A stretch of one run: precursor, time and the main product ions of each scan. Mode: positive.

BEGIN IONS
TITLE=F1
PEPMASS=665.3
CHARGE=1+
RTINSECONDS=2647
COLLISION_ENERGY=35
416.8 3
417.0 3
450.2 15
451.1 5
476.1 11
477.1 5
494.0 36
494.9 9
508.0 22
509.0 6
573.1 9
574.0 3
574.3 4
589.1 6
590.1 2
597.2 3
605.1 25
606.1 7
615.1 11
615.9 4
616.2 4
629.1 10
630.1 2
630.4 2
633.1 100
634.1 31
647.1 23
648.1 8
END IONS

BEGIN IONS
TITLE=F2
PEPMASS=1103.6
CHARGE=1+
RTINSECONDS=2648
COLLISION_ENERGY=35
485.3 13
486.0 10
486.2 11
607.3 11
647.3 19
665.2 100
666.2 40
667.2 12
776.8 11
777.0 13
892.1 11
892.4 11
893.4 10
956.7 19
957.0 21
957.2 20
1043.4 31
1044.4 20
1059.2 29
1060.1 20
1060.3 23
1061.3 13
1083.5 21
1084.3 12
1085.0 16
1085.3 12
1085.5 10
1086.2 10
END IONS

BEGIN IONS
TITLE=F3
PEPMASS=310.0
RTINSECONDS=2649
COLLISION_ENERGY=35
174.9 4
176.9 8
180.0 4
201.9 13
202.9 5
203.9 24
208.0 4
209.0 10
210.0 5
211.1 4
224.9 4
239.9 3
240.1 3
243.9 33
244.9 19
245.9 53
246.9 14
252.9 2
266.9 10
267.8 59
268.7 5
268.9 4
279.0 5
280.9 14
281.3 3
281.9 100
282.9 14
291.2 2
END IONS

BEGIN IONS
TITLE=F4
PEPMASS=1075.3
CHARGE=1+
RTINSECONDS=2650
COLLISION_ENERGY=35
487.1 51
489.2 56
617.2 45
664.8 46
718.9 58
719.1 53
827.2 100
848.0 46
911.3 63
943.1 42
1009.1 49
1027.4 78
1028.9 51
1029.3 46
1031.0 52
1031.5 64
1039.3 42
1044.8 66
1045.1 53
1045.9 54
1046.1 43
1047.5 51
1055.1 64
1056.2 71
1057.0 98
1057.7 43
1057.9 52
1058.1 50
END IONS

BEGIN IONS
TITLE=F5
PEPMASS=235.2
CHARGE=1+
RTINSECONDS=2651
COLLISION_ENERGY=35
86.0 100
86.9 6
END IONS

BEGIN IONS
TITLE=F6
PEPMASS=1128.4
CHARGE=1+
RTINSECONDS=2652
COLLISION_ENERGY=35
489.0 5
506.9 8
643.3 46
644.4 14
895.0 4
997.5 7
1026.7 6
1026.9 4
1027.1 5
1040.5 6
1044.5 6
1044.9 15
1066.7 5
1067.3 14
1067.5 15
1067.7 10
1068.6 100
1069.5 20
1070.7 7
1074.1 4
1074.4 4
1074.9 14
1075.1 13
1098.5 6
1098.7 5
1108.6 34
1109.5 5
1109.8 8
END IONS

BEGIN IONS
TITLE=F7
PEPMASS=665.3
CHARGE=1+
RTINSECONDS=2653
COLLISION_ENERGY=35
450.2 12
451.2 4
476.0 17
477.1 7
494.0 33
494.9 11
508.0 18
509.1 8
573.1 11
574.1 3
574.3 2
588.9 4
589.2 4
597.1 3
597.9 2
605.1 30
606.1 9
615.1 9
616.0 4
628.8 4
629.1 6
633.1 100
634.1 36
646.1 2
647.1 40
647.9 4
648.2 5
END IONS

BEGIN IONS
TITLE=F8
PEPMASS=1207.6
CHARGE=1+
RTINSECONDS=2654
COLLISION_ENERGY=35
421.2 23
439.1 34
439.4 27
457.2 9
579.1 6
579.3 7
596.4 6
596.7 6
597.1 18
615.1 28
633.1 6
669.1 10
687.0 10
687.3 7
704.6 7
704.9 16
722.9 9
827.3 5
845.0 6
862.7 9
862.9 6
863.1 6
880.7 7
881.0 12
898.8 6
1060.9 100
1062.0 10
1062.2 8
END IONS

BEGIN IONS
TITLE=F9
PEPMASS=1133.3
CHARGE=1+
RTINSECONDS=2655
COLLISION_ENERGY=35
629.0 3
731.2 5
775.1 4
892.1 3
936.1 7
1041.3 2
1047.2 3
1047.5 2
1071.3 11
1072.3 7
1085.2 14
1086.2 7
1086.5 3
1089.3 100
1090.3 64
1091.2 6
1091.4 7
1103.3 3
1115.2 38
1116.1 19
END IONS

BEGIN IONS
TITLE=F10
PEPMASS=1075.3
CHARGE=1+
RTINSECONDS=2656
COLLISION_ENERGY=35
339.0 100
355.1 24
357.0 35
430.2 22
473.1 35
485.1 26
489.2 31
503.2 23
519.0 33
562.1 22
565.0 25
643.0 26
677.2 22
797.0 30
809.3 24
868.1 22
942.7 24
978.4 24
991.2 25
1031.2 38
1045.1 94
1045.7 23
1046.1 29
1055.9 34
1056.9 84
1057.2 81
1058.0 27
1058.2 36
END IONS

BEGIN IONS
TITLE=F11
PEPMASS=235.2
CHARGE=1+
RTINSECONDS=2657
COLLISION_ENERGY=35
85.9 100
86.9 5
END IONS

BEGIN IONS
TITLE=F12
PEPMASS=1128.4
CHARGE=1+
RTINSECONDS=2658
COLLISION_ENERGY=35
483.2 7
507.1 9
575.2 7
643.3 26
644.4 13
677.1 9
750.9 10
797.0 9
896.8 11
996.8 7
997.5 7
1027.0 9
1027.2 9
1044.7 15
1045.1 14
1062.2 8
1062.7 8
1067.2 7
1067.5 10
1068.5 100
1069.4 12
1069.6 18
1074.2 7
1074.9 35
1075.3 14
1108.1 9
1108.6 27
1109.4 8
END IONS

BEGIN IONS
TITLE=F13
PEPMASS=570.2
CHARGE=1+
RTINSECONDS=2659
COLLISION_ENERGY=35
212.9 5
230.9 55
232.0 8
248.9 45
249.9 4
260.8 7
302.5 5
302.9 12
320.9 9
370.9 11
388.9 60
389.9 8
394.0 5
406.0 8
406.8 100
407.5 8
407.8 11
423.9 5
424.7 85
425.4 8
425.7 10
525.0 25
526.0 10
526.9 6
541.4 11
541.7 11
542.4 4
550.0 5
END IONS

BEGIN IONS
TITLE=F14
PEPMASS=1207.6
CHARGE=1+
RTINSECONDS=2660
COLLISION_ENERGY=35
421.2 26
439.2 41
457.0 9
457.2 9
579.3 11
597.1 26
614.4 7
614.9 28
615.3 40
632.7 8
632.9 8
651.2 8
669.0 11
669.3 10
686.7 7
687.1 15
704.7 15
705.0 16
705.2 11
722.8 12
723.1 7
862.8 7
863.1 7
880.6 9
881.1 13
898.7 7
1061.0 100
1062.0 7
END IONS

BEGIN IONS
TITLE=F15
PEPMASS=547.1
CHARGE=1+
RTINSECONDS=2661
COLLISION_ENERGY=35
299.0 100
300.1 16
END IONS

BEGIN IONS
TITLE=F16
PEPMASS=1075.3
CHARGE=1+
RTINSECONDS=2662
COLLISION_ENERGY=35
327.1 49
339.1 100
351.0 45
351.2 38
357.0 60
445.1 37
484.1 43
488.9 61
503.0 38
519.2 41
593.2 36
665.1 52
677.1 54
797.1 37
826.9 44
913.2 41
1031.2 51
1032.0 39
1032.3 37
1038.8 46
1044.8 82
1045.1 60
1046.0 48
1056.5 62
1057.0 90
1057.4 48
1058.0 47
1058.3 43
END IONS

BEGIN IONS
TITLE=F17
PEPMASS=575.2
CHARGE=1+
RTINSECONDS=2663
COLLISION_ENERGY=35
323.1 2
355.1 44
356.1 6
399.1 58
400.1 14
403.1 4
531.1 100
532.1 23
END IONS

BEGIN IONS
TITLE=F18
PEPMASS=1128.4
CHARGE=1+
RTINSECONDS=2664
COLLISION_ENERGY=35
399.2 7
531.1 9
575.1 91
575.8 12
576.1 17
643.2 17
750.7 8
796.8 11
896.9 9
1008.9 9
1009.1 8
1015.0 7
1026.8 8
1044.5 12
1045.0 19
1045.3 7
1067.3 12
1067.6 11
1068.5 100
1069.6 33
1070.5 8
1074.9 28
1075.3 15
1092.2 9
1108.3 14
1108.5 27
1108.7 23
1109.6 9
END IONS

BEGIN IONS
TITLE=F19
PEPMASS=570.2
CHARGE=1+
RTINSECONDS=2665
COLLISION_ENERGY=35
207.2 4
212.8 4
213.0 4
230.9 47
231.9 5
248.8 50
249.9 7
260.7 10
261.0 6
272.9 6
284.8 4
302.6 9
302.8 9
320.8 6
370.8 4
371.1 4
388.2 4
388.9 61
389.9 11
394.1 4
405.9 5
406.7 86
407.8 14
423.7 4
424.8 100
425.6 7
425.7 9
525.2 7
END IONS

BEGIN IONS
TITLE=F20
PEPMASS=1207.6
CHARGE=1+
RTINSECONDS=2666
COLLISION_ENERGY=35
421.1 23
421.3 24
439.0 34
439.2 43
457.1 14
579.4 10
597.1 26
615.1 61
632.7 10
633.0 17
651.2 10
669.0 9
669.3 16
686.7 15
686.9 16
704.8 16
722.9 12
844.9 18
862.7 8
863.1 15
880.6 24
880.9 18
898.1 7
898.8 9
1031.1 8
1060.9 100
1061.4 16
1161.3 8
END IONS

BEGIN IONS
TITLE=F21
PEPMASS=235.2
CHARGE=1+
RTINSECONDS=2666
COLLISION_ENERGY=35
86.0 100
86.9 6
END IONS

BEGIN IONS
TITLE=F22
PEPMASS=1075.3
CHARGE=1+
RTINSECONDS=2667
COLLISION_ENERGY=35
327.2 28
338.9 58
339.1 75
357.1 49
362.8 28
469.2 30
485.1 35
488.9 47
489.2 49
565.1 38
569.2 28
665.2 29
677.1 37
695.0 31
719.1 91
760.8 28
796.8 40
796.9 42
810.9 30
880.1 51
913.1 44
1044.7 33
1044.8 37
1045.1 82
1047.1 54
1055.2 43
1056.7 54
1057.0 100
END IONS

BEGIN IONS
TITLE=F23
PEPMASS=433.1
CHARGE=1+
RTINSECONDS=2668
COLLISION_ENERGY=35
286.9 100
288.0 6
END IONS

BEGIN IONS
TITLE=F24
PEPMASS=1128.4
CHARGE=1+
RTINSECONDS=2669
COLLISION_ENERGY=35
489.1 6
501.0 6
575.1 11
576.1 4
643.3 18
643.7 4
644.2 7
750.6 4
750.9 4
814.8 4
997.4 6
1027.0 4
1040.5 4
1044.7 7
1045.0 8
1062.9 6
1067.5 12
1067.8 12
1068.0 9
1068.6 100
1069.5 17
1074.3 4
1074.9 18
1092.0 4
1092.6 5
1108.6 29
1109.4 4
1109.6 4
END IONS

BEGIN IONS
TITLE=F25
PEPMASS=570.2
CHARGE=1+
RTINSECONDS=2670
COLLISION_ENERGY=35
230.9 48
231.9 5
248.8 60
260.6 6
260.9 4
273.0 5
284.9 4
285.1 4
302.4 4
302.8 13
320.7 9
358.9 4
370.8 10
388.8 55
390.0 10
393.8 4
405.7 4
406.8 91
407.6 8
407.9 9
424.7 100
425.7 11
525.0 4
525.3 4
541.2 18
541.7 8
542.0 7
550.4 4
END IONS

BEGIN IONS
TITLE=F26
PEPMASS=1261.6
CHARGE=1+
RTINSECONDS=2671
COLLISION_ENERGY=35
435.1 16
435.3 16
453.1 24
470.8 8
471.2 9
578.9 8
579.4 12
597.0 43
611.2 10
615.0 42
755.0 46
755.2 39
760.9 14
761.2 7
772.9 39
773.2 25
777.0 8
790.1 9
790.9 67
922.9 10
936.8 13
953.0 64
954.0 11
1097.1 8
1098.7 9
1099.1 13
1115.1 100
1116.1 20
END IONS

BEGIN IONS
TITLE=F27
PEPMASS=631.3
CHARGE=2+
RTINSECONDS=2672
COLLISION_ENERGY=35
290.1 6
299.0 6
307.6 5
381.0 5
386.9 18
387.2 8
388.8 5
395.8 10
462.0 5
467.7 16
467.9 20
468.4 9
468.7 13
469.0 10
469.3 7
476.9 100
477.4 27
549.8 60
550.6 13
557.9 77
558.4 11
611.3 5
615.0 9
776.8 11
777.1 16
791.0 10
953.0 34
953.9 7
END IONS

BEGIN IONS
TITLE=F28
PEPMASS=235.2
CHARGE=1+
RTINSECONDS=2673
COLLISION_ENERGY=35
85.9 100
87.0 5
END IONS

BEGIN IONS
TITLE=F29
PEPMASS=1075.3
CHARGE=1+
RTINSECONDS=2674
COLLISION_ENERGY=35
311.1 28
325.1 39
327.1 33
327.3 29
338.9 48
357.1 34
471.0 25
501.1 31
519.2 27
557.0 23
665.0 24
719.2 78
725.0 30
761.0 24
790.3 24
809.1 23
849.2 31
867.1 26
899.2 56
900.1 54
983.1 24
1030.1 26
1031.1 42
1045.0 86
1045.9 32
1056.3 32
1057.1 100
1058.2 52
END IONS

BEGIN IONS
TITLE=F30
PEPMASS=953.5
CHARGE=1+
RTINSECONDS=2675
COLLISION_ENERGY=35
389.2 5
395.1 6
395.4 4
407.2 7
423.1 6
423.4 6
434.7 3
435.2 36
437.2 4
453.1 50
471.1 14
565.2 3
567.0 6
578.9 11
579.2 12
596.3 4
597.0 44
611.1 14
611.3 13
615.1 46
628.8 5
629.2 3
646.9 6
647.2 5
755.0 41
756.1 5
773.0 37
791.0 100
END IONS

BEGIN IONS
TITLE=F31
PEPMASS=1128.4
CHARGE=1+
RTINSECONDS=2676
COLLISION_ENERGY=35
643.4 8
750.7 4
779.0 4
796.7 4
896.8 4
997.4 5
1027.0 5
1027.3 3
1036.7 4
1044.5 3
1044.9 10
1045.1 7
1056.9 4
1062.2 5
1062.9 5
1066.6 3
1067.5 9
1067.8 8
1068.6 100
1069.6 12
1070.6 5
1074.8 10
1075.1 9
1075.4 9
1098.8 5
1099.5 4
1108.4 16
1108.7 20
END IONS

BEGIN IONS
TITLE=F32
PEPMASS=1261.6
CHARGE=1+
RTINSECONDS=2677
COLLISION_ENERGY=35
435.2 21
453.2 25
470.8 7
471.0 8
471.3 6
579.0 11
579.2 11
596.6 19
597.0 44
611.0 8
611.3 12
615.0 53
755.1 55
760.7 13
761.0 10
772.7 24
773.0 34
777.1 16
790.2 6
790.9 74
923.2 7
936.6 6
936.8 9
952.9 94
1098.8 15
1099.2 12
1114.4 8
1115.0 100
END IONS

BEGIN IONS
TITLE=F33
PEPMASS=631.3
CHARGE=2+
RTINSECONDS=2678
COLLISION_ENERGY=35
290.1 8
298.9 8
304.9 3
308.7 3
378.0 3
379.8 4
380.7 4
380.9 3
386.9 20
387.3 8
395.9 7
441.7 3
459.9 4
461.8 7
467.9 25
468.9 12
476.9 100
549.9 57
557.9 55
597.0 4
615.0 9
772.8 3
776.8 14
777.1 13
790.9 8
826.9 3
953.0 31
954.0 4
END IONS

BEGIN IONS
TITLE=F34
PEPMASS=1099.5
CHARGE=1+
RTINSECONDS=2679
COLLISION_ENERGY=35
407.3 10
435.3 15
453.1 21
453.3 20
567.1 7
578.9 9
579.2 17
597.0 42
610.9 8
611.1 13
615.0 36
755.1 75
759.2 5
760.5 5
760.9 14
772.0 4
772.2 10
772.7 42
791.0 24
918.0 5
935.0 5
936.4 5
936.8 16
952.6 30
953.0 100
1039.4 4
1054.8 5
1077.7 5
END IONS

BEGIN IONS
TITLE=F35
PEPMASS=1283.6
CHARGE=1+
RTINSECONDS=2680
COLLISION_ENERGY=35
415.1 3
445.1 4
489.0 4
506.8 8
507.1 7
799.3 100
800.3 45
801.4 9
831.1 2
875.3 4
876.4 2
945.4 5
975.3 5
977.3 3
978.3 3
978.5 2
1020.9 6
1021.3 14
1021.7 8
1022.0 6
1022.4 11
1137.3 12
1137.5 10
1138.1 3
1138.5 9
1139.4 3
1200.2 2
1200.8 2
END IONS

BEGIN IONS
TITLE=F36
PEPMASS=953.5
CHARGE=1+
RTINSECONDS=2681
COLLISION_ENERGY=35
389.3 3
391.1 3
395.2 10
407.2 11
408.9 3
417.1 3
423.1 7
423.4 5
425.2 3
435.3 43
453.2 54
470.9 14
471.2 12
567.1 8
579.1 14
597.0 48
598.0 3
611.1 18
614.9 47
628.6 3
629.1 6
646.8 5
647.0 6
755.1 50
756.2 4
773.0 41
790.8 100
791.1 94
END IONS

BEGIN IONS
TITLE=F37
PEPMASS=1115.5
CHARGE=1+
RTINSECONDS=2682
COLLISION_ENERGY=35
407.2 16
407.4 15
435.2 56
453.1 56
454.1 26
567.1 15
578.9 28
579.2 28
597.0 100
597.8 44
598.1 20
610.9 20
611.1 22
611.3 22
615.0 78
616.0 37
616.3 17
755.0 92
756.1 47
759.2 15
772.8 54
773.2 50
773.8 20
774.2 23
790.9 71
791.9 33
953.0 66
954.0 29
END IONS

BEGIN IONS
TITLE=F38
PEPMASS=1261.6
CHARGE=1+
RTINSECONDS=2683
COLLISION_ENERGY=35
435.1 15
435.4 15
453.1 19
453.4 15
471.1 14
567.1 7
578.9 16
596.9 47
597.1 45
610.9 10
611.1 10
614.6 21
615.1 67
755.0 58
760.9 12
772.9 43
777.0 17
790.3 10
791.0 76
923.1 8
936.9 11
937.1 7
953.0 92
954.0 10
1080.7 8
1098.5 12
1099.0 20
1115.1 100
END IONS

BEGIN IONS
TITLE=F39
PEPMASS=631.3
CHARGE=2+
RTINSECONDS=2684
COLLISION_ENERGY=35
290.0 16
299.0 12
379.7 9
379.9 10
380.9 9
386.9 33
388.8 9
395.8 13
396.1 9
459.9 10
461.9 17
467.8 38
468.6 18
468.9 25
469.3 8
476.9 100
477.3 36
477.4 37
540.8 13
549.9 90
550.3 25
557.9 92
615.0 19
777.0 45
790.7 14
791.1 13
953.0 51
953.8 9
END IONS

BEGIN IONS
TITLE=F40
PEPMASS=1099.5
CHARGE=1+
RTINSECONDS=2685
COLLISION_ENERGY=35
395.3 11
407.3 10
435.1 16
435.3 11
453.2 29
470.9 11
471.1 13
578.7 11
579.1 31
596.5 13
597.0 73
611.2 14
614.7 29
614.9 46
615.2 34
629.0 9
755.1 100
761.1 10
772.9 38
790.8 31
791.1 42
952.8 67
953.1 57
1005.4 14
1053.4 9
1054.2 13
1054.5 15
1055.2 10
END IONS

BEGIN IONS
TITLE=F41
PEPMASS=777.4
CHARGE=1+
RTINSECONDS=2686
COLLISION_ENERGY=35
231.0 2
247.1 5
389.3 2
391.0 3
395.2 5
407.2 9
409.2 3
423.1 6
423.3 6
426.9 2
435.2 26
453.2 33
471.0 22
567.0 4
578.7 3
579.2 7
596.2 2
597.0 26
597.2 23
615.0 100
615.7 3
616.0 3
694.9 3
754.1 2
757.2 2
758.2 4
759.2 2
END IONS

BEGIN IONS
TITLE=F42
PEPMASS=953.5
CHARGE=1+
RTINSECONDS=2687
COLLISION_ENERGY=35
389.3 3
395.2 4
407.2 6
423.1 5
423.3 4
425.2 4
435.2 22
437.3 2
453.1 29
471.1 10
538.8 2
566.8 4
579.1 7
593.2 3
597.0 29
611.0 13
614.5 4
615.1 42
628.8 6
629.2 5
646.7 4
647.0 7
754.5 3
755.1 22
772.9 25
773.1 27
791.0 100
791.9 2
END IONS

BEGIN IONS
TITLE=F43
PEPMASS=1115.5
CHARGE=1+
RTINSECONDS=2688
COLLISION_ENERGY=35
435.0 31
435.3 31
453.2 65
471.0 14
471.2 24
489.3 15
567.2 15
578.9 18
579.2 15
597.0 100
611.1 23
615.1 69
629.2 18
646.7 12
755.1 77
772.3 15
772.9 88
777.0 13
777.3 27
790.9 84
791.1 80
810.4 15
941.5 13
952.4 26
952.8 62
953.1 62
1095.2 13
1097.3 15
END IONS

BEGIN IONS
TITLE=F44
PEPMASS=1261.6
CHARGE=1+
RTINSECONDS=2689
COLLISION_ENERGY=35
435.2 23
453.1 31
471.1 20
579.0 18
597.0 67
611.1 24
614.3 9
615.0 75
629.1 9
755.0 94
760.7 11
760.9 16
772.6 32
773.0 49
775.4 21
776.3 12
776.7 10
777.1 18
790.9 81
922.8 9
923.1 9
936.6 8
936.8 12
952.1 8
952.9 86
1098.4 9
1098.9 35
1115.0 100
END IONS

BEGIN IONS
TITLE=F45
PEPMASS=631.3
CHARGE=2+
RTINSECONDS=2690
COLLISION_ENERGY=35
290.0 12
298.9 10
308.8 9
380.8 12
386.9 30
395.9 13
443.8 7
461.9 17
467.9 59
468.8 23
469.0 21
469.3 10
476.9 92
522.9 9
540.7 13
549.9 100
557.8 58
558.4 10
592.2 9
599.0 7
615.0 18
615.2 13
759.0 11
776.9 31
777.2 30
790.9 17
952.7 28
953.1 38
END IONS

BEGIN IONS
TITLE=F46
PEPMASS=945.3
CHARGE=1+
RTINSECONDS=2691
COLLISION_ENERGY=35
352.9 39
367.1 33
407.0 22
419.1 22
559.0 27
565.0 31
582.8 29
583.0 31
600.8 39
601.2 24
605.1 24
631.1 35
666.5 28
666.9 92
667.1 100
681.0 24
684.9 23
696.7 24
697.0 32
878.9 27
896.8 27
897.1 32
909.0 26
914.3 22
914.8 45
915.1 50
925.9 27
926.9 23
END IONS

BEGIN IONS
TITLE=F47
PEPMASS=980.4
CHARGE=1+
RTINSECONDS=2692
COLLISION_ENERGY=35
310.8 11
311.0 11
323.0 23
325.0 17
340.8 19
341.0 16
357.0 12
367.2 13
407.1 13
558.9 19
568.7 10
572.9 10
586.9 23
600.7 10
600.8 13
604.9 43
666.9 50
696.7 10
697.0 19
879.0 11
914.8 20
915.1 22
937.3 11
944.0 10
944.7 95
944.9 100
945.9 22
951.5 16
END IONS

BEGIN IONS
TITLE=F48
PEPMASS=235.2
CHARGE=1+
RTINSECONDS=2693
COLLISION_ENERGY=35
85.9 100
86.9 4
END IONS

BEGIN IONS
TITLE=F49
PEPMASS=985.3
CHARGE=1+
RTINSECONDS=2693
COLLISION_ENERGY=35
565.1 2
565.3 2
583.1 6
607.3 2
627.2 8
628.2 3
879.3 2
899.2 6
899.3 5
900.1 4
911.1 2
911.4 2
923.2 11
924.2 9
936.9 3
937.2 6
938.3 2
941.1 91
941.3 100
942.2 48
943.3 15
947.2 2
955.1 3
955.4 2
956.1 2
967.2 33
968.2 17
969.2 4
END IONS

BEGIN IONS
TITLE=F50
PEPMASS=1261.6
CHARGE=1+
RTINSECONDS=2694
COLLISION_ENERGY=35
435.2 20
453.1 25
453.3 27
471.0 11
578.9 13
579.1 13
596.9 46
597.1 44
611.2 15
615.0 62
755.1 74
760.9 11
772.5 29
772.7 27
773.1 50
775.4 21
776.5 22
777.2 14
790.2 15
790.9 63
937.0 15
952.9 76
1098.3 11
1098.7 22
1098.9 17
1099.1 15
1115.0 100
1215.3 10
END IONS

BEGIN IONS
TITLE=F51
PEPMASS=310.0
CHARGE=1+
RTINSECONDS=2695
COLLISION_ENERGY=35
174.9 4
176.9 12
179.9 3
182.0 3
201.8 9
202.9 4
203.9 20
208.0 5
209.0 10
209.7 2
210.0 5
210.9 4
224.0 3
239.9 4
243.9 31
244.9 22
246.0 62
246.9 19
252.9 3
265.8 2
266.8 6
267.9 59
268.6 3
268.9 5
279.1 7
280.9 15
281.9 100
282.9 14
END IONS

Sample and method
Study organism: Lotus japonicus
Instrument: LTQ-FT (Thermo Fisher Scientific)
Sample: tissue: stem; organism: Lotus japonicus; ecotype: B-129
Data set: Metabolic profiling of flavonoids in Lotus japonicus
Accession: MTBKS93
